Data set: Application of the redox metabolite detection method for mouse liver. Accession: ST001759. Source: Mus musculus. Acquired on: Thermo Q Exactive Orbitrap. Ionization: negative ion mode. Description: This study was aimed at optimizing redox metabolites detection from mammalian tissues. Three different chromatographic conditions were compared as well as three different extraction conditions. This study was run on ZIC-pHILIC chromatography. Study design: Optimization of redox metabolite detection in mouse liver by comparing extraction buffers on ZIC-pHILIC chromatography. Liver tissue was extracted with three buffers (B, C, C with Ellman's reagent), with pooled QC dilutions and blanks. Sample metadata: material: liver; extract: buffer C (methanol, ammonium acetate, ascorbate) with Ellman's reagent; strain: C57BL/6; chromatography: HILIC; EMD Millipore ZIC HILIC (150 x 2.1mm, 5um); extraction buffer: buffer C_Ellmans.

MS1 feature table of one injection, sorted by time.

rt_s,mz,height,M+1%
8,121.029,3.3e5,-
9,294.831,1.9e5,-
11,216.854,2.7e5,-
17,121.030,3.1e5,-
17,294.831,3.7e4,-
23,216.854,3.1e5,-
23,182.010,4.4e4,-
23,196.903,4.0e4,-
29,216.854,4.7e5,-
35,121.030,3.2e5,-
39,220.936,5.2e4,-
47,184.968,3.9e4,-
48,76.970,2.3e5,-
50,136.974,3.0e4,-
53,133.066,3.2e4,-
55,115.076,4.0e5,-
58,100.986,2.0e5,-
64,89.024,2.8e5,-
64,76.970,2.4e5,-
71,272.883,8.4e4,-
71,134.895,4.2e4,-
74,121.029,3.3e5,-
77,116.934,4.1e4,-
77,350.871,3.4e4,-
83,121.030,3.1e5,-
85,213.143,3.1e4,-
86,116.929,4.8e5,-
89,89.024,2.6e5,-
91,162.960,6.6e4,-
92,201.113,3.4e4,-
95,100.986,2.2e5,-
97,184.968,4.1e4,-
101,272.883,6.5e4,-
101,252.073,3.3e4,-
103,839.493,3.1e4,-
104,459.294,3.7e5,-
104,773.539,3.3e5,50
104,465.305,3.2e5,33
104,745.507,3.2e5,43
104,771.523,2.6e5,46
104,769.508,1.3e5,39
104,795.523,1.3e5,43
104,841.508,1.2e5,36
104,793.507,1.1e5,36
104,791.492,1.0e5,41
104,461.249,1.0e5,48
104,843.523,6.9e4,-
104,797.538,6.4e4,-
104,881.524,6.3e4,-
104,743.491,5.4e4,-
104,736.524,3.3e4,-
105,416.761,1.2e5,50
105,390.746,5.7e4,-
106,817.507,3.8e5,45
106,806.503,3.6e5,52
106,883.539,3.0e5,53
106,782.503,2.7e5,45
106,627.502,1.9e5,44
106,833.522,1.8e5,-
106,404.761,1.6e5,47
106,832.516,8.2e4,-
106,473.310,7.6e4,25
106,574.452,6.8e4,35
106,402.746,6.2e4,79
106,618.480,6.2e4,58
106,945.360,5.7e4,-
106,604.463,5.4e4,29
106,98.398,5.3e4,-
106,909.554,5.0e4,-
106,855.509,4.9e4,59
106,585.436,4.5e4,-
106,98.396,4.1e4,-
106,653.517,3.6e4,43
106,602.447,3.6e4,23
107,460.297,9.0e4,-
107,421.227,7.9e4,25
107,498.930,5.4e4,-
107,588.468,4.5e4,34
107,789.530,1.4e5,-
107,760.498,1.1e5,-
107,791.545,7.3e4,-
107,737.499,7.2e4,-
107,391.248,4.7e4,-
108,309.223,3.4e4,-
109,309.174,1.3e5,22
109,266.151,9.1e4,-
109,353.201,8.0e4,23
109,890.560,7.9e4,-
109,298.156,4.3e4,-
109,337.206,3.8e4,-
110,536.505,7.8e4,50
110,870.592,4.8e5,-
110,788.527,2.7e5,-
110,892.576,2.7e5,50
110,894.591,2.6e5,52
110,714.512,2.1e5,48
110,790.542,1.6e5,-
110,736.495,1.5e5,-
110,671.468,1.5e5,41
110,305.249,1.5e5,33
110,309.280,1.3e5,20
110,864.545,1.3e5,53
110,432.222,8.5e4,22
110,761.501,7.5e4,-
110,695.469,7.1e4,-
110,96.287,7.0e4,-
110,721.483,6.7e4,-
110,331.265,6.3e4,-
110,719.468,6.0e4,-
110,712.496,5.2e4,-
110,397.227,4.6e4,21
110,84.726,4.2e4,-
110,311.296,4.0e4,-
110,313.165,3.8e4,-
110,84.725,3.7e4,-
110,116.934,3.6e4,-
110,418.170,3.4e4,-
110,96.399,3.3e4,-
110,166.041,3.3e4,-
110,371.066,3.2e4,-
110,381.232,3.0e4,-
110,669.452,3.0e4,-
111,329.249,1.5e5,24
111,555.274,9.0e4,36
111,438.991,6.9e4,-
111,321.220,4.3e4,-
112,816.544,4.0e5,50
112,840.546,3.0e5,56
112,697.484,1.4e5,61
112,848.603,1.1e5,-
112,307.264,9.8e4,21
112,509.289,6.5e4,51
112,300.939,6.2e4,-
112,297.244,5.9e4,-
112,96.285,5.2e4,-
112,823.585,3.9e4,-
112,507.273,3.9e4,-
112,267.144,3.9e4,-
112,429.374,3.6e4,-
112,255.246,3.5e4,-
112,336.013,3.0e4,-
113,313.079,6.3e4,25
113,696.473,4.6e4,-
113,299.946,4.6e4,-
113,301.217,2.9e5,27
113,792.544,2.5e5,50
113,90.954,1.2e5,-
113,93.621,6.5e4,-
113,891.563,5.2e4,-
113,93.619,5.0e4,-
113,285.222,4.9e4,-
113,347.187,4.6e4,-
113,170.028,3.3e4,-
114,349.009,9.7e4,-
114,377.198,7.6e4,39
115,766.544,4.6e5,49
115,347.035,3.7e5,16
115,871.596,2.6e5,46
115,277.217,2.6e5,18
115,169.992,2.3e5,-
115,454.969,2.1e5,22
115,332.006,1.7e5,-
115,239.060,1.6e5,-
115,289.980,1.2e5,-
115,391.025,1.1e5,-
115,180.012,9.9e4,-
115,90.952,9.1e4,-
115,847.006,8.0e4,-
115,275.979,7.5e4,-
115,832.987,6.9e4,-
115,780.559,6.3e4,48
115,265.029,5.9e4,-
115,259.985,5.0e4,-
115,276.988,4.8e4,-
115,363.182,4.7e4,-
115,251.202,4.7e4,-
115,726.513,4.6e4,-
115,269.212,4.5e4,-
115,224.002,3.9e4,-
115,350.016,3.8e4,-
115,168.966,3.8e4,-
115,299.260,3.7e4,-
115,223.134,3.4e4,-
115,346.170,3.3e4,-
115,223.170,3.1e4,-
115,344.154,3.0e4,-
116,291.003,2.5e5,-
116,393.022,1.9e5,16
116,440.953,9.4e4,-
116,320.993,8.8e4,-
116,260.992,6.7e4,-
116,367.991,6.2e4,-
116,280.101,3.0e4,-
116,152.989,2.1e5,18
116,275.008,2.1e5,8
116,321.001,2.1e5,16
116,756.559,1.0e5,48
116,742.542,8.4e4,-
116,324.091,7.7e4,-
116,185.969,6.0e4,-
